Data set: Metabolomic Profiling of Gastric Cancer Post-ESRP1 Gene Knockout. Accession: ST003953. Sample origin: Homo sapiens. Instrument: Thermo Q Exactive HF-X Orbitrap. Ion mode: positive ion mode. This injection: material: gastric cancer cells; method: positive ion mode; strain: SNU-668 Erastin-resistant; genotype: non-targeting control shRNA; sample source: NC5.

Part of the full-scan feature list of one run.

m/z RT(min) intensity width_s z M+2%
598.4984 3.87 8.2e5 8 - -
132.1018 3.88 1.1e7 8 - -
95.0442 3.88 9.1e6 2 - -
103.1120 3.88 7.9e6 5 - -
948.9615 3.88 8.9e5 9 - -
594.3060 3.89 2.5e6 14 - -
758.7718 3.89 2.2e6 7 - -
495.4226 3.89 1.3e6 5 - -
763.3641 3.89 8.3e5 12 - -
74.0606 3.90 2.7e6 164 - -
742.1303 3.90 2.6e6 9 - -
132.1018 3.90 1.0e7 11 - -
88.1125 3.90 6.3e6 12 - -
594.5067 3.90 1.6e6 2 - -
695.0380 3.90 1.0e6 4 3 -
84.0950 3.91 1.9e6 3 - -
758.5702 3.91 7.8e5 6 - -
74.0329 3.92 2.3e6 5 - -
948.2133 3.92 1.2e6 8 - -
494.9211 3.92 1.1e6 7 - -
759.3701 3.93 1.3e6 11 - -
198.1275 3.93 1.3e6 6 - -
759.5709 3.93 7.9e5 9 - -
114.0735 3.94 8.7e6 4 1 -
608.3841 3.94 1.3e6 2 - -
374.2276 3.94 9.0e5 3 - -
281.1952 3.95 1.5e6 11 - -
495.2556 3.95 1.5e6 9 - -
637.3131 3.95 9.3e5 3 - -
103.1120 3.96 8.9e6 20 1 -
95.0442 3.97 9.1e6 5 - -
82.0143 3.97 8.7e6 7 - -
113.0599 3.97 1.2e6 145 - -
100.0247 3.98 1.1e7 7 - -
303.1770 3.98 1.4e6 15 - -
637.5645 3.98 8.3e5 5 - -
95.0442 3.99 7.8e6 2 - -
88.0761 3.99 6.2e6 12 - -
172.0698 3.99 1.0e6 23 - -
260.1851 4.00 9.2e6 3 1 -
